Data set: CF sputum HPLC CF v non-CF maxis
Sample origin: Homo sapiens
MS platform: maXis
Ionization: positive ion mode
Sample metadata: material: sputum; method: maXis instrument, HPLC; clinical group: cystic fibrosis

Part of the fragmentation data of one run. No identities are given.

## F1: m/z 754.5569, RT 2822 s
ProductMz | Intensity
----- | -----
68.986 | 3
94.065 | 4
134.048 | 3
146.982 | 100
184.073 | 32
189.131 | 3
203.180 | 4
270.233 | 4
356.308 | 3
361.271 | 16
362.273 | 4
390.276 | 4
391.280 | 5
415.226 | 4
441.227 | 7
442.239 | 4
501.316 | 3
502.333 | 3
549.483 | 27
550.495 | 11
571.470 | 54
572.470 | 24
573.472 | 8
685.436 | 97
686.439 | 35
687.445 | 8
687.514 | 3
695.460 | 57
696.467 | 25
697.468 | 16
698.472 | 7
709.512 | 3
712.381 | 5
726.465 | 5

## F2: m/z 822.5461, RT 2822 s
ProductMz | Intensity
----- | -----
105.077 | 9
124.998 | 8
156.113 | 8
157.082 | 22
158.079 | 7
158.966 | 10
160.111 | 12
161.022 | 8
162.136 | 8
164.139 | 8
164.948 | 7
175.112 | 7
184.075 | 35
226.944 | 7
364.441 | 7
378.910 | 7
430.910 | 9
504.862 | 7
537.920 | 7
571.477 | 13
681.486 | 7
685.436 | 67
686.438 | 33
695.467 | 25
695.556 | 9
696.467 | 9
697.467 | 10
702.842 | 7
754.534 | 100
755.544 | 67
756.536 | 11
757.540 | 10
761.567 | 9
820.521 | 10
820.637 | 11
822.549 | 8

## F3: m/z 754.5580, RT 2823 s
ProductMz | Intensity
----- | -----
129.060 | 4
131.088 | 5
146.982 | 91
147.985 | 3
148.985 | 4
164.006 | 5
184.073 | 57
226.952 | 5
237.218 | 4
269.227 | 5
361.275 | 7
362.275 | 10
362.930 | 3
364.263 | 5
388.296 | 6
390.277 | 8
391.281 | 5
439.220 | 4
441.237 | 4
478.327 | 5
500.296 | 3
549.484 | 24
550.488 | 8
571.469 | 58
572.474 | 17
573.476 | 8
573.524 | 4
685.434 | 100
686.439 | 35
687.443 | 10
695.462 | 71
695.587 | 4
696.462 | 42
697.468 | 6
698.496 | 4
711.372 | 4

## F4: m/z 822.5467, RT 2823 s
ProductMz | Intensity
----- | -----
146.984 | 14
149.135 | 8
157.083 | 9
157.145 | 8
158.961 | 13
159.073 | 8
159.097 | 8
162.126 | 8
166.063 | 8
184.074 | 94
185.073 | 12
226.954 | 31
323.183 | 8
362.924 | 10
420.882 | 14
513.358 | 8
549.481 | 9
571.471 | 22
634.895 | 8
637.512 | 8
681.481 | 8
685.433 | 74
685.522 | 8
686.440 | 35
687.445 | 16
695.465 | 14
696.465 | 27
697.472 | 16
714.575 | 8
754.530 | 100
754.826 | 8
755.542 | 29
756.542 | 12
757.572 | 8
761.551 | 9
820.581 | 8

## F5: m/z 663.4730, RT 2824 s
ProductMz | Intensity
----- | -----
139.007 | 8
158.965 | 8
173.152 | 9
226.952 | 41
251.050 | 9
294.940 | 8
348.026 | 7
355.070 | 12
362.928 | 8
364.198 | 9
388.435 | 8
391.310 | 7
407.297 | 6
420.895 | 8
430.900 | 6
439.202 | 10
440.213 | 5
495.264 | 60
496.263 | 28
497.273 | 6
530.371 | 7
550.474 | 8
551.327 | 79
552.328 | 32
553.328 | 6
554.325 | 7
555.416 | 7
591.959 | 8
601.487 | 7
607.389 | 100
608.395 | 38
609.398 | 14
661.520 | 6

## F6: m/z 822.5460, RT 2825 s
ProductMz | Intensity
----- | -----
139.073 | 8
141.049 | 9
146.980 | 23
156.139 | 20
157.083 | 9
158.076 | 10
158.964 | 7
160.107 | 8
161.105 | 9
163.128 | 8
165.140 | 10
184.073 | 100
430.897 | 9
452.798 | 8
492.313 | 10
502.328 | 8
558.128 | 9
571.469 | 13
573.292 | 9
573.483 | 11
685.435 | 98
686.437 | 69
687.435 | 27
687.482 | 13
688.447 | 8
695.464 | 38
696.456 | 13
703.448 | 9
754.537 | 97
755.538 | 51
756.542 | 14
760.518 | 8
762.565 | 10
820.500 | 15
820.624 | 13
822.550 | 12

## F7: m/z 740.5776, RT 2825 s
ProductMz | Intensity
----- | -----
128.970 | 6
129.991 | 6
146.982 | 20
151.148 | 6
158.962 | 6
164.010 | 23
184.074 | 100
185.076 | 11
210.109 | 8
226.952 | 14
242.927 | 8
264.238 | 6
265.959 | 9
294.182 | 8
295.264 | 7
335.046 | 7
353.305 | 8
362.925 | 6
367.317 | 6
401.937 | 6
401.967 | 6
462.294 | 6
535.509 | 16
557.507 | 6
571.487 | 8
597.473 | 6
601.533 | 10
602.524 | 8
670.454 | 6
681.485 | 40
682.485 | 34
683.503 | 7
695.456 | 9
695.485 | 11
700.493 | 6
729.512 | 5

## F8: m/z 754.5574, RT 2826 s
ProductMz | Intensity
----- | -----
120.091 | 5
133.096 | 4
146.981 | 100
147.986 | 5
161.133 | 5
164.991 | 7
184.073 | 34
226.954 | 7
279.265 | 5
361.273 | 16
362.280 | 8
387.295 | 9
388.292 | 6
389.305 | 9
390.302 | 6
439.223 | 4
476.305 | 5
478.323 | 5
498.295 | 4
500.316 | 4
549.489 | 29
550.494 | 8
571.471 | 58
572.474 | 31
573.482 | 13
574.482 | 6
685.437 | 93
686.437 | 48
687.440 | 13
694.514 | 6
695.463 | 89
696.467 | 29
697.481 | 14
698.468 | 5
711.379 | 5
752.576 | 4

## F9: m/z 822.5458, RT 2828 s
ProductMz | Intensity
----- | -----
56.001 | 7
146.840 | 7
146.979 | 13
156.134 | 7
157.082 | 18
158.962 | 11
159.150 | 9
161.022 | 7
164.015 | 8
165.140 | 7
184.072 | 96
185.072 | 10
226.758 | 9
226.955 | 18
310.915 | 7
362.946 | 8
413.217 | 7
460.313 | 9
500.321 | 7
571.482 | 14
572.473 | 12
673.688 | 7
685.312 | 8
685.434 | 94
686.436 | 52
687.440 | 17
695.454 | 24
696.461 | 9
697.472 | 12
740.548 | 7
754.534 | 100
755.540 | 43
756.554 | 14
757.801 | 8
761.533 | 9
820.633 | 7

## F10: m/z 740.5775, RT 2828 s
ProductMz | Intensity
----- | -----
76.059 | 5
97.062 | 4
120.966 | 4
125.003 | 5
146.982 | 49
155.185 | 6
163.148 | 5
164.008 | 5
166.010 | 6
184.074 | 100
185.083 | 6
186.078 | 6
225.048 | 4
226.034 | 4
226.951 | 25
227.951 | 5
233.094 | 4
299.059 | 5
317.136 | 5
337.271 | 5
362.930 | 8
402.259 | 5
430.921 | 4
469.362 | 5
469.935 | 5
535.506 | 19
536.519 | 8
537.510 | 6
556.495 | 4
557.488 | 4
571.456 | 4
664.469 | 4
681.483 | 22
682.488 | 11
683.486 | 7
732.567 | 6

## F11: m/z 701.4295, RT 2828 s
ProductMz | Intensity
----- | -----
146.983 | 7
158.964 | 15
160.019 | 7
184.074 | 53
210.842 | 6
225.036 | 6
226.951 | 100
227.957 | 8
244.961 | 7
252.265 | 6
264.264 | 7
294.934 | 5
313.268 | 6
320.213 | 6
362.925 | 53
363.927 | 5
430.915 | 19
562.528 | 6
569.310 | 6
685.446 | 5

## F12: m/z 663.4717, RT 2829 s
ProductMz | Intensity
----- | -----
121.012 | 7
149.043 | 11
153.007 | 9
158.962 | 6
226.947 | 17
242.936 | 6
327.106 | 7
388.847 | 6
391.299 | 10
439.205 | 18
440.215 | 4
466.171 | 7
494.035 | 7
495.265 | 60
496.275 | 25
496.339 | 5
497.267 | 7
551.329 | 100
552.335 | 42
553.331 | 15
607.391 | 74
608.391 | 17
661.516 | 5

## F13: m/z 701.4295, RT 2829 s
ProductMz | Intensity
----- | -----
118.037 | 5
141.165 | 6
146.980 | 6
150.979 | 6
158.965 | 4
167.057 | 6
184.073 | 63
225.040 | 5
226.952 | 100
264.269 | 9
294.937 | 9
294.961 | 11
337.277 | 6
353.137 | 5
362.924 | 30
363.928 | 6
364.932 | 10
385.182 | 6
426.305 | 6
428.166 | 6
430.918 | 13
431.919 | 5
498.911 | 3
520.519 | 6

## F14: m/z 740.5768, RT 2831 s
ProductMz | Intensity
----- | -----
120.963 | 6
127.148 | 6
146.982 | 19
155.180 | 5
158.964 | 5
162.958 | 6
164.009 | 9
169.199 | 6
184.074 | 100
185.079 | 9
196.078 | 6
200.955 | 5
226.956 | 12
238.117 | 6
270.974 | 6
279.270 | 6
299.064 | 9
331.065 | 5
341.011 | 6
362.924 | 11
369.098 | 5
469.922 | 5
535.506 | 13
536.516 | 11
557.489 | 26
558.482 | 9
571.460 | 6
601.522 | 8
671.481 | 5
681.483 | 29
682.488 | 16
682.561 | 5
683.479 | 6
685.455 | 6
686.422 | 7
695.504 | 5

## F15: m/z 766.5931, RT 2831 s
ProductMz | Intensity
----- | -----
102.128 | 16
108.079 | 7
120.966 | 9
124.945 | 4
145.993 | 6
146.981 | 18
161.133 | 3
162.963 | 3
164.008 | 54
165.005 | 3
174.944 | 4
184.073 | 100
206.779 | 3
226.769 | 3
226.952 | 35
242.930 | 6
270.990 | 4
288.282 | 3
294.936 | 3
341.316 | 3
361.226 | 3
362.927 | 15
363.941 | 3
386.244 | 3
430.910 | 8
441.248 | 3
583.512 | 4
605.553 | 6
606.555 | 3
627.523 | 8
685.443 | 5
707.494 | 11
708.502 | 5
709.517 | 4
725.518 | 6
729.509 | 4

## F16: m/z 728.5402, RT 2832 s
ProductMz | Intensity
----- | -----
146.980 | 4
184.073 | 41
545.450 | 5
669.443 | 3
685.435 | 100
686.438 | 54
687.440 | 13
688.445 | 3

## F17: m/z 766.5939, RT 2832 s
ProductMz | Intensity
----- | -----
102.128 | 7
108.084 | 10
120.966 | 6
125.001 | 3
141.162 | 3
145.996 | 3
146.981 | 11
153.166 | 3
158.963 | 3
164.010 | 24
165.010 | 5
184.074 | 100
185.074 | 3
226.952 | 38
279.270 | 3
294.937 | 7
362.927 | 12
430.917 | 7
583.503 | 5
606.552 | 5
627.533 | 10
628.536 | 4
651.224 | 7
685.442 | 4
701.407 | 4
706.502 | 3
707.499 | 16
707.578 | 3
708.510 | 11
709.467 | 3
725.523 | 8
726.526 | 4
727.363 | 5
728.428 | 3
730.554 | 3
754.533 | 8

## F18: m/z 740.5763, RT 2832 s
ProductMz | Intensity
----- | -----
104.102 | 5
120.968 | 5
146.982 | 18
164.015 | 9
164.995 | 4
165.017 | 4
184.073 | 100
185.075 | 3
221.096 | 5
226.952 | 4
227.953 | 4
257.240 | 5
265.961 | 7
279.270 | 4
299.051 | 4
300.073 | 4
319.253 | 4
362.923 | 8
430.909 | 9
535.512 | 13
536.505 | 3
537.501 | 4
551.328 | 4
557.505 | 6
558.492 | 7
571.464 | 3
605.546 | 4
669.596 | 5
681.479 | 30
681.585 | 4
682.480 | 11
683.484 | 8
685.443 | 6
728.512 | 6
733.570 | 5
737.616 | 4

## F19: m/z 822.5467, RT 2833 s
ProductMz | Intensity
----- | -----
139.068 | 8
146.979 | 20
157.085 | 20
158.095 | 13
158.964 | 13
160.080 | 8
160.113 | 10
162.134 | 8
164.010 | 8
165.145 | 8
184.075 | 96
185.083 | 9
226.953 | 9
230.932 | 10
284.145 | 11
362.913 | 9
431.914 | 8
443.296 | 9
447.879 | 8
679.604 | 11
685.435 | 100
686.438 | 28
687.233 | 8
687.445 | 11
695.459 | 20
696.455 | 12
721.491 | 8
746.683 | 9
754.540 | 84
754.778 | 8
755.546 | 60
756.550 | 15
757.573 | 13
758.563 | 9
781.534 | 8
808.536 | 8

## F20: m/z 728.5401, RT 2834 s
ProductMz | Intensity
----- | -----
146.982 | 5
184.074 | 44
545.455 | 4
669.450 | 4
685.436 | 100
686.440 | 55
687.442 | 15

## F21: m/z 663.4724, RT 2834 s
ProductMz | Intensity
----- | -----
115.085 | 7
137.013 | 7
146.994 | 6
158.962 | 6
163.148 | 6
226.951 | 18
355.074 | 6
373.290 | 6
439.208 | 14
440.205 | 6
494.057 | 6
495.091 | 6
495.269 | 64
496.271 | 41
496.375 | 6
497.275 | 6
529.534 | 7
537.441 | 5
550.927 | 6
551.331 | 100
552.334 | 45
553.338 | 10
607.392 | 32
608.392 | 12
609.404 | 6
643.598 | 4

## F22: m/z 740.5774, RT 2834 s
ProductMz | Intensity
----- | -----
127.148 | 4
139.075 | 3
141.158 | 4
146.983 | 13
158.982 | 4
164.009 | 5
164.997 | 3
184.073 | 100
186.075 | 4
225.042 | 4
226.951 | 14
232.891 | 4
265.957 | 5
270.977 | 4
337.258 | 4
337.284 | 4
357.232 | 3
359.033 | 4
362.926 | 6
363.922 | 4
415.044 | 3
535.506 | 5
536.531 | 5
538.317 | 4
556.495 | 4
557.494 | 6
566.988 | 4
571.457 | 4
664.493 | 4
679.863 | 3
681.478 | 23
682.475 | 13
683.505 | 6
728.543 | 4
729.566 | 3
733.561 | 4

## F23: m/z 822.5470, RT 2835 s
ProductMz | Intensity
----- | -----
102.097 | 9
120.082 | 9
135.000 | 8
146.985 | 28
157.085 | 15
158.001 | 9
158.958 | 9
159.063 | 8
159.115 | 19
160.112 | 8
162.131 | 8
164.005 | 9
182.021 | 12
184.073 | 46
197.973 | 8
226.953 | 20
333.319 | 8
362.925 | 6
430.922 | 15
499.916 | 9
549.480 | 13
551.511 | 9
571.476 | 10
685.438 | 100
686.439 | 38
687.444 | 21
695.459 | 25
696.460 | 20
696.516 | 7
751.576 | 6
753.603 | 8
754.534 | 86
755.533 | 36
756.574 | 12
757.533 | 6
820.579 | 11

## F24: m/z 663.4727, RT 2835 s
ProductMz | Intensity
----- | -----
109.102 | 9
121.010 | 9
147.987 | 8
153.001 | 5
158.965 | 14
216.924 | 11
226.952 | 27
227.951 | 9
251.044 | 8
279.191 | 8
359.068 | 8
362.923 | 11
383.144 | 7
391.311 | 16
439.206 | 10
440.217 | 8
458.213 | 8
494.057 | 9
495.264 | 71
496.265 | 40
497.266 | 10
498.273 | 8
551.327 | 100
552.334 | 55
553.331 | 15
607.390 | 81
608.395 | 56
609.390 | 11

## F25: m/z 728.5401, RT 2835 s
ProductMz | Intensity
----- | -----
146.981 | 4
184.073 | 34
685.436 | 100
686.438 | 47
687.441 | 13

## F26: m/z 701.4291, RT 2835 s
ProductMz | Intensity
----- | -----
90.975 | 5
146.983 | 6
151.023 | 6
158.966 | 24
184.073 | 77
209.050 | 5
226.952 | 100
243.119 | 5
264.267 | 9
294.944 | 21
296.109 | 6
362.928 | 11
363.938 | 9
430.913 | 12
562.520 | 5
642.447 | 5
685.447 | 4

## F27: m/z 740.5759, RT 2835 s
ProductMz | Intensity
----- | -----
109.101 | 5
111.115 | 5
126.971 | 7
129.095 | 5
134.949 | 6
146.982 | 28
155.984 | 6
158.965 | 6
164.010 | 11
183.834 | 5
183.885 | 5
184.074 | 100
185.075 | 6
186.078 | 5
203.182 | 5
226.951 | 16
307.015 | 5
319.232 | 6
337.288 | 5
363.933 | 5
399.174 | 6
401.274 | 5
415.037 | 7
430.921 | 6
535.502 | 7
536.510 | 8
557.468 | 5
560.516 | 5
572.878 | 5
668.601 | 7
670.595 | 5
675.645 | 5
681.482 | 30
682.486 | 25
683.465 | 5
699.536 | 5

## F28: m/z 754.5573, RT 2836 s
ProductMz | Intensity
----- | -----
95.084 | 3
135.116 | 6
146.982 | 100
184.074 | 42
237.222 | 5
239.236 | 6
269.226 | 5
279.272 | 3
287.237 | 3
337.269 | 4
361.272 | 13
362.277 | 6
387.288 | 5
388.299 | 5
389.301 | 4
390.271 | 3
391.285 | 5
439.226 | 4
479.346 | 4
498.293 | 5
521.263 | 3
549.486 | 20
550.492 | 5
571.470 | 54
572.475 | 19
573.475 | 7
685.436 | 71
686.440 | 46
687.445 | 14
688.456 | 5
694.510 | 4
695.465 | 57
696.467 | 33
697.475 | 6
710.394 | 4
712.394 | 3

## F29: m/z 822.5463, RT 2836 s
ProductMz | Intensity
----- | -----
146.982 | 20
157.085 | 30
158.079 | 7
158.104 | 8
158.156 | 12
159.088 | 7
160.112 | 9
162.131 | 9
164.130 | 8
184.073 | 100
184.107 | 9
185.077 | 12
226.954 | 19
280.048 | 9
362.924 | 8
388.184 | 7
430.911 | 10
447.875 | 7
483.355 | 8
489.245 | 7
549.503 | 12
685.438 | 92
686.447 | 33
686.691 | 7
687.441 | 18
688.441 | 7
695.461 | 22
696.469 | 15
727.474 | 7
753.260 | 8
754.536 | 96
754.652 | 8
755.543 | 43
756.541 | 14
762.554 | 7
781.516 | 11

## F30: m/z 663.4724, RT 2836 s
ProductMz | Intensity
----- | -----
122.009 | 7
146.979 | 7
158.963 | 5
164.984 | 8
173.009 | 7
226.952 | 21
239.094 | 7
251.044 | 7
357.069 | 5
362.918 | 6
391.307 | 12
392.326 | 8
392.891 | 8
439.210 | 9
440.205 | 5
495.140 | 6
495.267 | 81
496.270 | 30
497.269 | 5
497.315 | 8
551.330 | 100
551.871 | 6
552.335 | 38
553.333 | 12
554.333 | 9
593.393 | 5
593.539 | 6
601.476 | 5
606.198 | 7
607.388 | 77
608.397 | 32
609.402 | 12
643.213 | 7

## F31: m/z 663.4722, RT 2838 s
ProductMz | Intensity
----- | -----
137.005 | 7
184.074 | 5
226.952 | 13
227.087 | 5
227.975 | 6
299.063 | 4
307.112 | 6
324.987 | 7
342.238 | 5
355.070 | 8
356.069 | 4
362.914 | 4
391.315 | 8
439.201 | 7
440.212 | 4
494.282 | 6
495.268 | 47
496.270 | 24
497.280 | 5
551.330 | 100
552.331 | 20
553.333 | 18
607.392 | 44
608.394 | 38
609.400 | 6
609.437 | 5

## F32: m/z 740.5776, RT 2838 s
ProductMz | Intensity
----- | -----
49.072 | 4
52.930 | 5
146.983 | 20
164.008 | 10
164.959 | 4
184.074 | 100
185.078 | 6
226.954 | 8
243.947 | 4
265.975 | 4
285.021 | 4
294.948 | 5
337.266 | 5
365.304 | 4
390.318 | 5
401.950 | 5
429.076 | 4
430.914 | 4
480.313 | 5
482.306 | 4
508.366 | 4
523.808 | 4
535.511 | 13
536.513 | 4
545.452 | 9
583.491 | 4
597.481 | 4
669.598 | 5
670.427 | 4
681.479 | 33
682.491 | 16
682.565 | 4
683.486 | 7
685.443 | 6
728.506 | 4
737.422 | 4

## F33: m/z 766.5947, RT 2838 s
ProductMz | Intensity
----- | -----
100.116 | 4
102.129 | 11
104.118 | 6
105.067 | 4
108.079 | 16
109.079 | 4
120.966 | 9
125.001 | 4
146.984 | 11
164.007 | 46
165.010 | 5
181.140 | 4
184.073 | 100
185.080 | 11
226.953 | 27
227.963 | 4
267.265 | 4
294.940 | 13
305.282 | 4
362.924 | 16
430.913 | 9
561.518 | 6
569.092 | 4
583.506 | 4
605.552 | 7
606.568 | 4
627.524 | 4
703.427 | 4
706.489 | 5
707.505 | 17
708.509 | 7
709.509 | 8
725.507 | 8
726.364 | 5
735.442 | 4
764.515 | 5

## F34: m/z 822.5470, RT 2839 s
ProductMz | Intensity
----- | -----
139.067 | 6
146.982 | 17
156.138 | 11
157.081 | 6
158.094 | 8
158.962 | 7
160.111 | 6
162.953 | 6
164.013 | 6
183.969 | 8
184.073 | 66
184.115 | 6
185.080 | 8
243.944 | 6
451.272 | 6
498.914 | 7
570.862 | 6
571.479 | 14
573.459 | 6
633.243 | 6
669.443 | 5
685.371 | 6
685.438 | 70
685.553 | 7
686.439 | 41
687.445 | 13
688.453 | 6
695.456 | 23
696.474 | 6
741.542 | 6
752.398 | 7
754.533 | 100
755.537 | 29
756.545 | 13
792.585 | 5
820.776 | 6

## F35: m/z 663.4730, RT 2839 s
ProductMz | Intensity
----- | -----
121.011 | 7
123.039 | 6
226.953 | 13
355.068 | 6
355.097 | 7
356.066 | 5
363.186 | 6
428.355 | 9
439.201 | 13
439.256 | 7
440.200 | 6
495.266 | 62
496.268 | 36
497.276 | 9
502.480 | 6
551.207 | 7
551.326 | 100
552.334 | 29
553.325 | 11
607.390 | 46
608.398 | 36
609.392 | 11
610.409 | 6
661.370 | 4

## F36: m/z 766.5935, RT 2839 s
ProductMz | Intensity
----- | -----
73.999 | 3
102.127 | 6
108.081 | 6
120.966 | 13
146.981 | 14
158.967 | 4
164.008 | 35
183.974 | 4
184.074 | 100
184.145 | 3
185.994 | 3
192.997 | 3
226.949 | 19
227.954 | 3
242.927 | 4
294.940 | 5
362.927 | 12
385.275 | 3
410.268 | 3
413.262 | 3
430.913 | 6
506.342 | 3
531.471 | 3
561.536 | 4
563.523 | 3
583.498 | 6
598.477 | 5
627.527 | 4
627.657 | 4
628.539 | 5
707.500 | 18
708.495 | 9
709.514 | 4
711.431 | 5
725.503 | 4
726.515 | 4

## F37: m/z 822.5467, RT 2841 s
ProductMz | Intensity
----- | -----
114.038 | 7
146.980 | 23
156.141 | 8
157.080 | 20
158.169 | 8
158.968 | 8
160.114 | 11
161.115 | 7
163.133 | 8
184.073 | 64
185.074 | 8
226.950 | 15
362.924 | 9
489.247 | 9
496.340 | 7
525.369 | 7
550.484 | 6
571.471 | 8
636.484 | 8
685.436 | 100
686.433 | 25
687.435 | 11
687.499 | 11
695.456 | 19
696.469 | 14
697.483 | 12
747.536 | 7
754.537 | 85
755.537 | 45
756.544 | 21
757.552 | 7
760.547 | 12
761.549 | 7
820.524 | 10
820.620 | 13
822.547 | 7

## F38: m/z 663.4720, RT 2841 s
ProductMz | Intensity
----- | -----
152.154 | 6
153.001 | 6
158.965 | 7
226.951 | 19
228.960 | 5
321.813 | 5
355.075 | 6
383.140 | 6
391.314 | 4
424.222 | 6
437.256 | 5
439.202 | 12
440.210 | 6
456.958 | 5
481.556 | 6
482.866 | 6
485.661 | 5
495.268 | 59
496.149 | 6
496.267 | 23
497.272 | 5
499.027 | 6
551.328 | 100
552.329 | 49
553.331 | 9
554.340 | 4
607.396 | 47
607.478 | 4
608.393 | 21
609.403 | 4
643.601 | 7
661.466 | 4

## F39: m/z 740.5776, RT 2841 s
ProductMz | Intensity
----- | -----
95.082 | 4
104.112 | 5
146.981 | 7
153.126 | 5
158.964 | 5
164.013 | 6
184.074 | 100
185.076 | 7
225.039 | 5
226.955 | 14
237.222 | 4
269.180 | 4
281.063 | 4
299.062 | 5
316.181 | 6
355.245 | 4
361.027 | 4
362.916 | 5
363.926 | 5
430.913 | 4
476.343 | 4
523.486 | 4
536.500 | 10
537.510 | 5
557.499 | 8
558.491 | 4
571.465 | 7
604.544 | 4
680.485 | 4
681.485 | 26
681.590 | 5
682.490 | 19
683.479 | 7
685.428 | 6
686.445 | 5
695.489 | 4

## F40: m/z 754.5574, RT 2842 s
ProductMz | Intensity
----- | -----
94.068 | 7
109.101 | 4
135.111 | 4
146.982 | 96
147.985 | 5
164.009 | 4
164.990 | 4
173.134 | 5
184.074 | 44
185.078 | 4
226.954 | 5
237.225 | 5
240.245 | 4
292.303 | 5
361.276 | 10
362.275 | 11
364.265 | 4
387.279 | 7
388.298 | 5
389.301 | 9
441.229 | 6
478.319 | 4
500.336 | 3
549.488 | 28
550.488 | 5
571.469 | 44
572.473 | 25
573.472 | 5
611.564 | 5
685.435 | 100
686.438 | 55
687.444 | 11
694.510 | 6
695.463 | 56
696.465 | 30
697.467 | 8
